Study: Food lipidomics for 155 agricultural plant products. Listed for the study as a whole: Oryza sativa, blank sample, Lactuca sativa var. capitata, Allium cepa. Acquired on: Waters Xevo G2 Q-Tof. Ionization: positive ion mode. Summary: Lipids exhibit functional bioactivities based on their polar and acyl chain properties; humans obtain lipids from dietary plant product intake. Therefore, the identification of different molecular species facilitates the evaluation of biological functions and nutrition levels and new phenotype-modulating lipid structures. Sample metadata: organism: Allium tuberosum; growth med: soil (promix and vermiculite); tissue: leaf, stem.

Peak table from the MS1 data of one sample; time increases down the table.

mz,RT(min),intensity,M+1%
854.709,7.21,9.7e2,-
1471.950,7.21,8.3e2,-
652.646,7.21,8.0e2,-
898.696,7.21,4.2e2,-
167.033,7.21,4.2e2,-
966.850,7.21,3.0e2,-
973.603,7.22,1.0e3,-
971.589,7.22,9.3e2,-
149.929,7.22,9.1e2,-
844.609,7.22,5.7e2,-
759.558,7.22,5.1e2,-
552.424,7.22,3.9e2,-
395.367,7.22,3.3e2,-
188.958,7.23,8.3e2,-
764.678,7.23,4.8e2,-
895.761,7.23,3.9e2,-
1450.962,7.24,1.3e3,-
699.658,7.24,6.4e2,-
756.537,7.24,6.0e2,-
1472.999,7.24,5.9e2,-
654.400,7.24,3.4e2,-
207.158,7.24,3.1e2,-
392.282,7.24,3.1e2,-
842.738,7.24,2.6e2,-
391.285,7.25,1.5e3,-
967.811,7.25,5.8e2,56
167.035,7.25,5.5e2,-
537.448,7.25,4.6e2,-
653.411,7.25,4.4e2,-
596.489,7.25,3.8e2,-
914.779,7.25,3.2e2,-
806.754,7.25,2.8e2,-
698.666,7.26,1.3e3,-
931.792,7.26,3.7e2,-
544.505,7.26,3.4e2,-
507.539,7.26,3.1e2,-
714.467,7.26,3.1e2,-
786.594,7.26,2.5e2,-
714.494,7.27,9.4e2,-
966.783,7.27,2.7e2,-
1448.964,7.28,3.9e2,-
890.054,7.28,3.7e2,-
920.664,7.28,2.9e2,-
1025.299,7.30,1.1e3,-
688.479,7.30,5.9e2,-
902.770,7.30,5.6e2,-
893.582,7.30,3.4e2,-
983.801,7.31,3.1e2,-
534.427,7.32,6.4e2,-
895.527,7.32,3.8e2,-
760.560,7.32,3.2e2,-
907.746,7.33,1.3e3,45
894.538,7.33,8.5e2,-
752.672,7.33,6.1e2,-
892.532,7.33,3.4e2,-
429.374,7.33,2.6e2,-
507.548,7.34,1.1e3,-
688.656,7.34,5.5e2,-
392.289,7.34,5.0e2,-
1465.023,7.34,2.9e2,-
1447.939,7.34,2.6e2,-
118.089,7.34,2.6e2,-
1450.978,7.35,6.3e2,-
715.508,7.35,4.6e2,-
600.535,7.35,3.3e2,-
464.512,7.36,1.5e3,-
790.680,7.36,5.3e2,-
614.574,7.36,5.2e2,-
1466.008,7.39,4.6e2,-
689.490,7.39,3.6e2,-
692.513,7.39,3.0e2,-
913.661,7.42,1.6e3,-
920.757,7.42,1.0e3,-
163.146,7.42,1.0e3,-
798.734,7.42,8.4e2,-
1470.044,7.42,6.5e2,51
1443.001,7.42,6.0e2,-
780.539,7.42,5.4e2,-
1011.902,7.42,5.3e2,-
170.135,7.42,5.1e2,-
129.103,7.42,5.1e2,-
785.576,7.45,1.2e3,-
966.829,7.45,1.1e3,67
545.507,7.45,1.1e3,-
137.132,7.45,1.1e3,-
409.379,7.45,1.0e3,-
205.194,7.45,1.0e3,-
621.604,7.45,6.6e2,-
798.756,7.45,5.2e2,-
1451.991,7.45,4.3e2,-
243.215,7.45,4.0e2,-
791.683,7.45,2.6e2,-
1008.864,7.49,1.0e3,-
1009.842,7.49,1.0e3,-
759.578,7.49,7.9e2,-
621.619,7.49,7.8e2,-
688.486,7.49,6.2e2,-
638.647,7.49,5.7e2,-
907.519,7.49,5.2e2,-
1038.878,7.49,3.5e2,-
123.117,7.49,2.7e2,-
921.764,7.52,1.2e3,-
397.386,7.52,9.4e2,-
893.537,7.52,6.8e2,-
1465.001,7.52,6.8e2,-
884.773,7.52,6.7e2,-
712.485,7.52,5.7e2,-
959.822,7.52,5.6e2,-
745.600,7.52,4.9e2,-
537.308,7.52,2.6e2,-
611.556,7.54,1.3e3,-
782.555,7.54,1.0e3,-
883.758,7.54,7.6e2,-
784.587,7.54,5.1e2,-
873.732,7.54,3.3e2,-
643.341,7.54,2.9e2,-
190.959,7.56,1.1e3,-
631.584,7.56,1.0e3,-
540.444,7.56,8.7e2,-
690.504,7.56,8.4e2,67
268.220,7.56,3.8e2,-
171.148,7.56,3.7e2,-
345.258,7.56,3.3e2,-
1011.853,7.56,3.1e2,-
1182.787,7.58,1.3e3,-
149.932,7.58,1.1e3,-
625.425,7.58,9.4e2,-
597.439,7.58,8.8e2,-
241.203,7.58,5.9e2,-
579.419,7.58,5.7e2,-
919.810,7.58,5.2e2,-
279.157,7.58,4.0e2,-
443.359,7.58,2.7e2,-
445.380,7.60,1.5e3,-
188.959,7.60,1.1e3,-
391.332,7.60,9.3e2,-
747.608,7.60,9.3e2,37
552.431,7.60,6.9e2,-
413.321,7.60,6.7e2,-
338.341,7.60,6.3e2,-
844.614,7.60,5.6e2,-
755.698,7.60,4.9e2,-
760.551,7.60,4.3e2,-
392.281,7.60,4.2e2,-
907.547,7.60,3.8e2,-
347.270,7.60,3.8e2,-
759.559,7.60,3.5e2,-
207.159,7.60,2.8e2,-
764.623,7.62,1.4e3,-
655.610,7.62,8.2e2,-
537.368,7.62,6.8e2,-
652.657,7.62,5.1e2,-
793.709,7.62,4.4e2,-
575.503,7.62,3.8e2,-
551.420,7.64,7.7e2,-
895.547,7.64,6.8e2,-
960.824,7.64,4.7e2,-
644.437,7.64,3.9e2,-
1026.858,7.64,3.3e2,-
869.614,7.67,8.1e2,-
939.788,7.67,7.0e2,-
635.636,7.67,4.2e2,-
894.556,7.71,1.2e3,-
780.709,7.75,1.2e3,-
756.549,7.75,4.5e2,-
818.724,7.77,1.2e3,61
1467.006,7.77,9.4e2,-
1007.875,7.77,4.0e2,-
691.501,7.80,5.3e2,-
714.534,7.80,3.0e2,-
391.284,7.83,1.2e3,-
149.132,7.83,8.4e2,-
217.194,7.83,7.6e2,-
712.497,7.83,5.9e2,-
135.115,7.83,5.6e2,-
715.508,7.83,4.9e2,-
575.494,7.83,3.8e2,-
427.379,7.83,3.7e2,-
786.598,7.83,3.7e2,-
784.544,7.83,2.8e2,-
118.086,7.83,2.6e2,-
688.493,7.87,7.5e2,-
666.674,7.87,6.8e2,-
163.150,7.87,4.1e2,-
149.923,7.87,4.1e2,-
760.588,7.87,3.9e2,-
908.525,7.87,2.7e2,-
409.386,7.90,1.0e3,-
629.561,7.90,9.7e2,-
649.655,7.90,9.4e2,-
908.750,7.90,9.1e2,-
914.797,7.90,9.0e2,67
891.682,7.93,1.3e3,-
1000.853,7.93,1.1e3,-
538.435,7.93,8.5e2,-
1467.979,7.93,7.3e2,-
896.924,7.93,6.5e2,-
884.790,7.93,4.5e2,-
876.832,7.93,4.3e2,-
952.781,7.93,3.4e2,-
986.833,7.96,1.5e3,-
1026.867,7.96,1.3e3,60
170.127,7.96,9.5e2,-
985.622,7.96,6.6e2,-
794.723,7.99,1.5e3,-
918.705,7.99,1.2e3,-
984.814,7.99,6.6e2,-
784.578,7.99,4.9e2,-
950.794,7.99,3.1e2,-
912.817,8.00,7.8e2,-
714.495,8.00,7.6e2,-
860.774,8.00,5.0e2,-
1022.882,8.00,3.4e2,-
780.559,8.00,3.3e2,-
954.813,8.00,2.7e2,-
875.794,8.02,8.1e2,-
894.775,8.02,5.9e2,-
867.804,8.02,4.1e2,-
818.761,8.04,1.3e3,-
817.740,8.04,1.1e3,-
893.825,8.04,5.7e2,-
714.524,8.04,4.8e2,-
716.522,8.04,4.6e2,-
894.533,8.04,4.0e2,-
821.727,8.06,1.2e3,-
963.827,8.06,7.2e2,-
699.638,8.06,7.2e2,-
835.775,8.06,7.0e2,-
964.801,8.06,7.0e2,-
894.822,8.06,6.6e2,-
782.579,8.06,5.7e2,55
1541.178,8.06,4.1e2,-
680.693,8.08,7.7e2,-
754.727,8.08,7.3e2,-
893.547,8.08,6.1e2,-
784.736,8.08,5.2e2,-
149.133,8.08,3.2e2,-
844.605,8.08,2.7e2,-
734.734,8.10,1.2e3,60
925.787,8.10,8.6e2,-
690.501,8.12,6.6e2,-
901.511,8.12,6.3e2,65
167.037,8.12,3.6e2,-
715.504,8.12,3.1e2,-
409.383,8.13,1.6e3,-
911.786,8.13,9.4e2,-
663.673,8.13,4.8e2,-
772.533,8.13,4.8e2,-
111.095,8.13,2.7e2,-
217.194,8.13,2.6e2,-
796.617,8.13,1.2e3,-
773.511,8.13,7.7e2,-
680.700,8.13,7.2e2,-
756.559,8.13,3.6e2,-
681.694,8.13,2.8e2,-
177.166,8.13,2.5e2,-
1023.897,8.15,1.2e3,-
925.803,8.15,1.0e3,67
1007.854,8.15,7.2e2,99
690.515,8.15,6.6e2,-
709.469,8.15,5.9e2,-
129.101,8.15,4.5e2,-
891.528,8.15,3.8e2,-
709.667,8.15,2.9e2,-
710.484,8.15,2.5e2,-
931.803,8.16,1.0e3,-
852.703,8.16,5.8e2,-
810.762,8.16,3.1e2,-
1468.021,8.16,2.9e2,-
241.198,8.16,2.6e2,-
886.781,8.18,1.5e3,-
988.868,8.18,1.3e3,-
873.582,8.18,1.0e3,-
851.719,8.18,9.5e2,-
929.806,8.18,6.3e2,-
689.497,8.18,5.6e2,-
958.851,8.18,4.8e2,70
707.445,8.18,3.6e2,-
1012.878,8.18,3.4e2,-
931.767,8.18,2.7e2,-
969.856,8.18,2.5e2,-
808.728,8.20,9.9e2,-
961.817,8.20,6.7e2,-
895.710,8.20,4.9e2,-
708.677,8.20,4.4e2,-
1024.895,8.20,3.3e2,-
974.827,8.20,3.0e2,-
1002.875,8.22,1.3e3,-
782.566,8.22,5.6e2,-
944.798,8.22,5.2e2,-
855.740,8.22,5.1e2,-
171.149,8.24,3.7e2,-
930.796,8.24,3.0e2,-
170.126,8.26,8.3e2,-
688.487,8.26,8.0e2,-
722.684,8.26,6.7e2,38
149.926,8.26,4.2e2,-
904.738,8.27,1.4e3,-
912.807,8.27,9.3e2,-
879.652,8.27,8.7e2,-
880.643,8.27,5.3e2,-
783.581,8.27,3.4e2,-
207.159,8.27,2.6e2,-
943.842,8.29,1.4e3,-
850.773,8.29,1.1e3,79
837.767,8.29,5.2e2,-
772.758,8.29,4.3e2,-
1016.877,8.29,3.6e2,-
992.842,8.29,3.3e2,-
716.518,8.29,2.9e2,-
835.801,8.29,2.6e2,-
882.626,8.30,8.6e2,-
680.614,8.30,6.8e2,-
902.783,8.30,6.3e2,-
972.822,8.30,3.7e2,-
824.781,8.31,7.5e2,-
118.085,8.31,4.0e2,-
956.836,8.31,3.6e2,-
922.789,8.31,3.5e2,-
892.513,8.31,3.5e2,-
672.636,8.32,1.1e3,-
944.876,8.32,5.4e2,-
984.898,8.32,5.0e2,-
966.810,8.32,4.7e2,-
905.748,8.32,4.3e2,-
697.616,8.32,3.7e2,-
945.730,8.32,2.8e2,-
681.609,8.32,2.6e2,-
941.830,8.33,1.6e3,-
902.804,8.33,1.2e3,-
899.678,8.33,8.6e2,-
1014.859,8.33,7.8e2,-
968.817,8.33,7.2e2,-
1006.869,8.33,4.8e2,-
1542.197,8.33,3.7e2,-
679.625,8.34,7.7e2,-
677.680,8.34,6.6e2,-
1007.866,8.34,5.2e2,-
983.888,8.34,5.0e2,-
1006.852,8.34,4.9e2,-
921.712,8.34,4.9e2,-
611.556,8.34,4.7e2,-
575.493,8.34,4.6e2,-
1029.877,8.34,4.1e2,-
938.813,8.34,3.1e2,-
894.555,8.34,2.8e2,-
188.957,8.35,9.2e2,-
190.959,8.35,6.7e2,-
1015.875,8.35,6.1e2,-
694.707,8.35,5.2e2,-
782.584,8.35,3.9e2,-
697.628,8.35,3.3e2,-
1007.842,8.35,3.2e2,-
704.644,8.35,2.6e2,-
670.651,8.36,1.1e3,-
199.167,8.36,3.4e2,-
892.549,8.36,2.7e2,-
756.556,8.36,2.5e2,-
391.286,8.37,9.3e2,-
167.032,8.37,7.0e2,-
782.554,8.37,5.8e2,-
714.503,8.37,4.9e2,-
766.655,8.37,3.6e2,-
762.705,8.38,1.3e3,-
679.613,8.38,1.3e3,-
677.670,8.38,7.5e2,-
927.832,8.38,6.9e2,-
715.514,8.38,3.8e2,-
537.439,8.40,1.1e3,-
1035.892,8.40,7.0e2,-
749.611,8.40,6.6e2,-
1036.921,8.40,3.9e2,-
998.863,8.40,3.2e2,-
784.558,8.41,4.8e2,-
977.823,8.41,4.4e2,-
170.131,8.43,9.8e2,-
863.779,8.43,5.1e2,-
983.894,8.43,4.7e2,63
976.807,8.43,3.9e2,-
712.483,8.43,2.6e2,-
575.502,8.45,5.3e2,-
834.745,8.45,4.2e2,-
892.815,8.45,2.5e2,-
964.842,8.46,1.3e3,-
851.752,8.46,1.2e3,-
688.485,8.46,5.3e2,-
836.784,8.46,4.2e2,-
855.741,8.46,4.2e2,-
936.804,8.46,3.7e2,-
680.619,8.46,3.3e2,-
918.802,8.47,9.4e2,52
904.802,8.47,5.6e2,-
965.831,8.48,1.0e3,-
870.694,8.48,1.0e3,-
982.892,8.48,8.3e2,-
978.847,8.48,6.2e2,-
338.338,8.48,4.6e2,-
863.755,8.48,3.9e2,-
823.766,8.48,2.9e2,-
1142.356,8.50,3.8e2,-
